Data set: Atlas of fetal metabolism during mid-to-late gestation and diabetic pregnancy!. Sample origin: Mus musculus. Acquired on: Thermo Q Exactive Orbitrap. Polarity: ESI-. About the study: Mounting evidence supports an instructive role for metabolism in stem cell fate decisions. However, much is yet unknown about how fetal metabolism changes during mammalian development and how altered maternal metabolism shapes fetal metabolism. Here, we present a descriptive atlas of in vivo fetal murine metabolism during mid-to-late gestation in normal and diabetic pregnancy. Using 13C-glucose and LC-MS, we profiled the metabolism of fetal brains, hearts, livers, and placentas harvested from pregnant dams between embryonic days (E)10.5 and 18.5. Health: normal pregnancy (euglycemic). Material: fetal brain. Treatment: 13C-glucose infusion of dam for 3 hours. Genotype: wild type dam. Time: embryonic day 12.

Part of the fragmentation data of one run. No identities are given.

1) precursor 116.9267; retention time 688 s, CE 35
dominant: 116.9267
major: 99.9239
minor: 60.9915	72.9680	73.0278
trace: 59.0120	74.9920	99.0069

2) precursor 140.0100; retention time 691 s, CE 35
dominant: 74.9921	78.9573
minor: 73.0277	140.0102

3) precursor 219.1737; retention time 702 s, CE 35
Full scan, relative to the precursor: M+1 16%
dominant: 219.1738
trace: 129.0367	147.0479	148.0505

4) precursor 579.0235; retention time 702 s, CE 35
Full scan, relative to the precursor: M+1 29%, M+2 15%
dominant: 78.9573	111.0182	158.9236
major: 96.9678	254.9894	272.9556	305.0161	323.0268	384.9818	402.9929
minor: 192.9892	211.0005	290.9664

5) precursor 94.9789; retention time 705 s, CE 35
dominant: 76.9683	94.9788

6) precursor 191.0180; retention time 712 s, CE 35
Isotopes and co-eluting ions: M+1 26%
dominant: 87.0070	111.0070
major: 85.0277
minor: 112.0103	129.0176	191.0180

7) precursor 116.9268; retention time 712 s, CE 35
dominant: 116.9267
major: 99.9239
trace: 60.9915	73.0277	100.9241

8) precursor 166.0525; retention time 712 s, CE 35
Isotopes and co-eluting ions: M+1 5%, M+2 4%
dominant: 166.0524
major: 79.9556
minor: 68.9940	122.9657
trace: 80.9634	140.9760

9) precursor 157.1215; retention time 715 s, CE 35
dominant: 90.9696	157.1215
minor: 74.9921	78.9572	113.0589	116.9265	138.9081

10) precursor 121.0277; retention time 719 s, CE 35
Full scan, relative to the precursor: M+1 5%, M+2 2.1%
dominant: 94.9912	121.0278
minor: 93.0327

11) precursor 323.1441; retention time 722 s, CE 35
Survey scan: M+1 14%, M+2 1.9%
dominant: 71.0122	89.0228	101.0225	143.0807	323.1443
major: 59.0123	78.9574	113.0227	119.0331
minor: 280.1270	313.9260

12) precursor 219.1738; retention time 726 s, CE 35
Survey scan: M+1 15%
dominant: 219.1738
trace: 78.9574

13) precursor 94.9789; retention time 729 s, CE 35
dominant: 76.9683	94.9788

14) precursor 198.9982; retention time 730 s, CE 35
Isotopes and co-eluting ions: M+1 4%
dominant: 128.9950
major: 58.9922	68.9940	146.9858
minor: 78.9572	176.9397

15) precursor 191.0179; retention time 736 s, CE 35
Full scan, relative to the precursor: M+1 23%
dominant: 87.0070	111.0070
major: 85.0278
minor: 112.0102	129.0176	191.0181

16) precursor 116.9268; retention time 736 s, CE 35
dominant: 116.9267
major: 99.9240
trace: 60.9915	72.9680	73.0278	100.9240

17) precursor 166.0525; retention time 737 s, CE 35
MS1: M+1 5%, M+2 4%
dominant: 166.0524
major: 68.9941	79.9556
trace: 80.9635	122.9656	140.9761

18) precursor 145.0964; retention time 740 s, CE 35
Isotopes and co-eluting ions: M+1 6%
dominant: 145.0963
trace: 56.9942	83.0483	100.9241	101.0590	102.0542

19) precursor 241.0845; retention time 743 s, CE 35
dominant: 78.9573	96.9677	145.0964
major: 110.0227	111.0265	197.1547	225.0235
minor: 82.0463	88.9348	162.8916

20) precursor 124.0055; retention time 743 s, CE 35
dominant: 124.0054
major: 52.9170	79.9557	115.8774

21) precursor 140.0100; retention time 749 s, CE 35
dominant: 78.9573
major: 74.9920
minor: 73.0279	137.1281	140.0097

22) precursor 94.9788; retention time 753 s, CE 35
dominant: 76.9683	94.9788

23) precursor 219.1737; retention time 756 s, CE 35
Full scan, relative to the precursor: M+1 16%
dominant: 219.1738
trace: 215.0340

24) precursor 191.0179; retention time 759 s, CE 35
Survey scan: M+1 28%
dominant: 111.0070
major: 85.0277	87.0070
minor: 88.0104	112.0103	129.0174	191.0180

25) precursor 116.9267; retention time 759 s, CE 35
dominant: 116.9267
major: 99.9240
minor: 60.9915	73.0278
trace: 72.9681

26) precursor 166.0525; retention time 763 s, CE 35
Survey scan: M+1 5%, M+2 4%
dominant: 166.0525
major: 68.9941	79.9556
trace: 80.9634	122.9658

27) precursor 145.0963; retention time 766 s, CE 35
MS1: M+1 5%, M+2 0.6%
dominant: 145.0964
minor: 56.9943	102.0541
trace: 58.9430	60.9914	74.0231	75.9018	83.0483	100.9239	100.9837	101.0590	128.0333	128.9703	143.1059

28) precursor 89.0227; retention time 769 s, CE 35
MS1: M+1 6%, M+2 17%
dominant: 89.0227
minor: 59.0123	87.0069
trace: 67.9977	71.0188	75.8978

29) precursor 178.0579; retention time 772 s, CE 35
dominant: 78.9576	108.9326
major: 51.0463	87.0069	90.9221	97.0282	161.0448

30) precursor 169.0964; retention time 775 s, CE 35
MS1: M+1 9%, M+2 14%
dominant: 169.0964
minor: 71.0124	84.8671	87.9782	94.9948	125.0959	142.1223
trace: 50.9530

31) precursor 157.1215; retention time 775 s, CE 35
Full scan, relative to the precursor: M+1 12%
dominant: 90.9696	157.1217
minor: 74.9920	78.9573	113.0589
trace: 116.9264

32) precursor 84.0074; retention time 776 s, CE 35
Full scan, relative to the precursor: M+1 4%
dominant: 57.5407	58.1487	65.5822	79.0384

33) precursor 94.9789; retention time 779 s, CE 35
dominant: 76.9683	94.9788

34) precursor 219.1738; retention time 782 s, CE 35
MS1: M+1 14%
dominant: 219.1739
trace: 219.0866	219.1381	219.2196	219.2500

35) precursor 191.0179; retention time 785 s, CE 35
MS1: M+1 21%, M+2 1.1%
dominant: 87.0070	111.0070
major: 85.0278
minor: 57.0330	112.0105	129.0176	191.0183

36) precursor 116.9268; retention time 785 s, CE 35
dominant: 116.9267
major: 99.9240
minor: 60.9914	73.0278
trace: 59.0121	72.9679

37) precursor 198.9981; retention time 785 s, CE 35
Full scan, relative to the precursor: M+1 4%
dominant: 128.9949
major: 58.9922	68.9941
minor: 146.9857

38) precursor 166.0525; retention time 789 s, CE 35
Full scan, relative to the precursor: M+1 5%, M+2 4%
dominant: 166.0524
major: 68.9941	79.9556
minor: 122.9656
trace: 80.9634	140.9760

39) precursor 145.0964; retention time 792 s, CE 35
dominant: 56.9942	145.0962
major: 101.0589	102.0543
minor: 50.9413	59.0123	60.9915	71.0842	74.0231	83.0485	100.9241	100.9840	143.1054

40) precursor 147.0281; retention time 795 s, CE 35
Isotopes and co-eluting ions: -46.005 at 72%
dominant: 147.0276
major: 85.0276	87.0070	120.0647

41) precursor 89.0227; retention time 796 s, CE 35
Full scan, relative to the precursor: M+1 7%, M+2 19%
dominant: 89.0226
minor: 71.0124
trace: 73.0097

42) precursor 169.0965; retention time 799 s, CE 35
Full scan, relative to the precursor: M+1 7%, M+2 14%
dominant: 169.0964
minor: 71.0122	86.8780	88.8615	125.0955	142.1211

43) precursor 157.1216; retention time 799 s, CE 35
dominant: 90.9696	157.1215
minor: 74.9920	78.9574	113.0592

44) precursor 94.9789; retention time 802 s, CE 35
dominant: 76.9683	94.9788

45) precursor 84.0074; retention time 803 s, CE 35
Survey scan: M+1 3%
dominant: 50.4421	59.5434	67.5795	67.9419	69.3559	70.2977	71.0575	76.3434	77.0705

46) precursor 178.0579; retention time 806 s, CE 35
dominant: 78.9570	90.9217	108.9326
major: 87.0069	94.9790	94.9909	112.8830	134.9714

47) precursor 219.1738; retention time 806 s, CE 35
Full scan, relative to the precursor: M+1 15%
dominant: 219.1738
trace: 78.9572

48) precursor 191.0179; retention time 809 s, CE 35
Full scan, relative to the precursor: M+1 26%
dominant: 87.0070	111.0070
major: 85.0277
minor: 57.0330	112.0103	129.0172	191.0181

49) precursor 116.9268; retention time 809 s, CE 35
dominant: 116.9267
major: 99.9239
minor: 60.9915	73.0278
trace: 72.9681	74.9920	100.9240

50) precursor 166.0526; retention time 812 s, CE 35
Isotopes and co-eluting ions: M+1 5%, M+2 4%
dominant: 166.0524
major: 68.9941	79.9556
minor: 122.9656
trace: 60.9916	80.9635	140.9760

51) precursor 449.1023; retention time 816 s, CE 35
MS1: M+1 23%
dominant: 128.0334
major: 146.0439
minor: 78.9574	83.0485	102.0543	110.0229	152.0709	178.0491	196.0598	198.0389	213.0873	239.0655	240.0500	369.0895

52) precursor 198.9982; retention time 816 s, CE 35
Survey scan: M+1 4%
dominant: 128.9950
major: 58.9923	68.9940	146.9856
minor: 154.9589

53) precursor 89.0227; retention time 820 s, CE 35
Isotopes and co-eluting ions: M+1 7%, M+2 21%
dominant: 89.0227
minor: 73.0097
trace: 64.2229	66.2110	76.5861

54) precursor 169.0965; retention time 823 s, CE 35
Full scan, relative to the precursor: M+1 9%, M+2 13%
dominant: 169.0967
major: 125.0953
minor: 71.0122	78.9573	142.1221	150.1459	150.9355

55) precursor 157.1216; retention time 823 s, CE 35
dominant: 90.9696	157.1216
minor: 74.9920	78.9571	113.0590

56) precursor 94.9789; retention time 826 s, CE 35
dominant: 76.9683	94.9789

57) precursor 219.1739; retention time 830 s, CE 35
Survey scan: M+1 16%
dominant: 219.1739
trace: 219.0830	219.1277	219.2112	219.2156	219.2534

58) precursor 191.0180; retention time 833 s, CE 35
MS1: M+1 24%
dominant: 87.0070	111.0070
major: 85.0277
minor: 57.0330	86.0312	112.0102	129.0175	191.0179

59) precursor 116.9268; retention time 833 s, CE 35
dominant: 116.9267
major: 99.9240
minor: 60.9915	73.0278
trace: 59.0123	72.9680	74.9921

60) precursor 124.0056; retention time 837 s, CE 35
dominant: 124.0055
major: 75.9706	79.9555	110.0161
